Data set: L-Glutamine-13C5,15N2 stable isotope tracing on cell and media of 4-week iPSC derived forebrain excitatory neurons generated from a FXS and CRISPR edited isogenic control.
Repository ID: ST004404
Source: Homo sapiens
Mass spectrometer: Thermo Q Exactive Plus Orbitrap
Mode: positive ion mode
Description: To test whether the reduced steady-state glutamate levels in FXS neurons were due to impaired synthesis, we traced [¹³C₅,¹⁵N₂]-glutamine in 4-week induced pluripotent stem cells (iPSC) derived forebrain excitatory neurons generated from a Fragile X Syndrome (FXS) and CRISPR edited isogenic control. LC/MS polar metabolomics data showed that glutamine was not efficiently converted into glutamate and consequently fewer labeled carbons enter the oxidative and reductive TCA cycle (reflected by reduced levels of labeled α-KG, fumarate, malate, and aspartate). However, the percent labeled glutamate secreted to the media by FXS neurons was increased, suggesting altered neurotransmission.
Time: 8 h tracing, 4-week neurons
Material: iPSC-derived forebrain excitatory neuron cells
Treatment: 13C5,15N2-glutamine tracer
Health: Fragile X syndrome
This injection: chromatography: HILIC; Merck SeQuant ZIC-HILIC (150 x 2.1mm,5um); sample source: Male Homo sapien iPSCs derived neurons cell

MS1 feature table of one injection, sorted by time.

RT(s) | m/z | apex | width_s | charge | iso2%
693 | 140.959 | 4.5e4 | 30 | - | -
693 | 313.175 | 4.1e4 | 16 | - | -
693 | 150.066 | 3.9e4 | 17 | - | -
693 | 122.060 | 3.4e4 | 36 | - | -
694 | 86.097 | 9.1e5 | 45 | - | -
694 | 201.973 | 6.5e4 | 81 | - | -
694 | 165.077 | 4.6e4 | 48 | - | -
694 | 130.106 | 4.1e4 | 13 | - | -
694 | 195.138 | 3.8e4 | 10 | - | -
696 | 127.087 | 7.1e5 | 27 | - | -
696 | 129.139 | 4.5e4 | 17 | - | -
696 | 161.082 | 4.4e4 | 10 | - | -
696 | 238.180 | 4.4e4 | 61 | - | -
696 | 129.074 | 3.8e4 | 7 | - | -
696 | 71.061 | 3.7e4 | 14 | - | -
696 | 582.272 | 3.7e4 | 14 | - | -
697 | 191.139 | 4.9e5 | 32 | 1 | -
697 | 226.180 | 4.9e4 | 19 | - | -
697 | 123.081 | 4.6e4 | 9 | - | -
697 | 178.036 | 4.5e4 | 36 | - | -
697 | 170.081 | 4.1e4 | 20 | - | -
697 | 116.090 | 4.0e4 | 14 | - | -
697 | 123.117 | 3.8e4 | 23 | - | -
699 | 203.956 | 5.8e4 | 81 | - | -
699 | 274.910 | 5.4e4 | 51 | - | -
699 | 110.097 | 5.0e4 | 17 | - | -
699 | 173.092 | 4.4e4 | 27 | - | -
699 | 209.190 | 4.2e4 | 17 | - | -
699 | 311.269 | 3.9e4 | 9 | - | -
699 | 272.185 | 3.7e4 | 19 | - | -
700 | 293.170 | 2.1e5 | 30 | - | -
700 | 160.116 | 5.4e4 | 53 | - | -
700 | 151.035 | 5.3e4 | 80 | - | -
700 | 225.196 | 3.7e4 | 13 | - | -
702 | 74.095 | 7.9e4 | 46 | - | -
702 | 117.139 | 5.0e4 | 30 | - | -
702 | 188.942 | 4.1e4 | 51 | - | -
703 | 398.265 | 4.1e4 | 22 | - | -
703 | 135.067 | 4.0e4 | 10 | - | -
703 | 268.893 | 3.6e4 | 13 | - | -
705 | 98.072 | 4.7e5 | 251 | - | -
705 | 158.093 | 4.6e4 | 25 | - | -
705 | 241.180 | 3.5e4 | 10 | - | -
706 | 219.134 | 1.3e5 | 27 | - | -
706 | 96.056 | 6.0e4 | 82 | - | -
706 | 223.169 | 5.5e4 | 23 | - | -
706 | 159.100 | 4.7e4 | 33 | - | -
706 | 129.139 | 4.7e4 | 6 | - | -
706 | 191.093 | 4.5e4 | 56 | - | -
706 | 163.087 | 4.1e4 | 22 | - | -
708 | 85.040 | 5.9e4 | 30 | - | -
708 | 97.065 | 4.9e4 | 13 | - | -
708 | 192.138 | 4.1e4 | 13 | - | -
709 | 202.918 | 6.7e4 | 72 | - | -
709 | 195.974 | 6.6e4 | 71 | - | -
709 | 88.073 | 5.1e4 | 58 | - | -
709 | 184.920 | 4.3e4 | 27 | - | -
709 | 105.070 | 4.2e4 | 16 | - | -
709 | 174.149 | 3.9e4 | 20 | - | -
710 | 214.144 | 3.9e4 | 20 | - | -
710 | 157.989 | 3.7e4 | 39 | - | -
712 | 353.192 | 3.2e5 | 25 | 1 | -
712 | 170.092 | 6.0e4 | 25 | - | -
712 | 145.934 | 5.2e4 | 41 | - | -
712 | 185.184 | 5.0e4 | 46 | - | -
712 | 186.912 | 4.8e4 | 55 | - | -
712 | 105.034 | 4.1e4 | 26 | - | -
713 | 114.105 | 4.7e4 | 87 | - | -
713 | 167.107 | 4.7e4 | 58 | - | -
713 | 375.937 | 4.2e4 | 10 | - | -
715 | 162.929 | 9.1e4 | 64 | - | -
715 | 176.122 | 6.1e4 | 64 | - | -
715 | 292.908 | 5.7e4 | 52 | - | -
715 | 122.970 | 3.6e4 | 7 | - | -
715 | 340.268 | 3.6e4 | 10 | - | -
716 | 181.031 | 9.3e4 | 74 | - | -
716 | 234.918 | 9.2e4 | 80 | - | -
716 | 161.999 | 7.5e4 | 67 | - | -
716 | 240.180 | 7.4e4 | 110 | - | -
716 | 87.045 | 4.7e4 | 49 | - | -
716 | 195.113 | 4.4e4 | 13 | - | -
718 | 137.984 | 1.4e5 | 84 | - | -
718 | 226.936 | 1.2e5 | 75 | - | -
718 | 168.946 | 9.5e4 | 74 | - | -
718 | 164.093 | 6.6e4 | 120 | - | -
718 | 219.989 | 6.4e4 | 78 | - | -
718 | 181.108 | 5.3e4 | 39 | - | -
718 | 176.092 | 4.3e4 | 13 | - | -
718 | 187.945 | 4.2e4 | 32 | - | -
718 | 105.103 | 4.2e4 | 42 | - | -
718 | 275.091 | 3.8e4 | 23 | - | -
718 | 150.077 | 3.6e4 | 9 | - | -
719 | 144.927 | 3.8e5 | 82 | - | -
719 | 158.118 | 1.0e5 | 90 | - | -
719 | 374.903 | 6.0e4 | 41 | - | -
719 | 160.901 | 5.0e4 | 17 | - | -
719 | 268.893 | 4.9e4 | 13 | - | -
719 | 313.176 | 4.7e4 | 26 | - | -
719 | 158.093 | 3.8e4 | 17 | - | -
721 | 120.972 | 2.0e5 | 81 | - | -
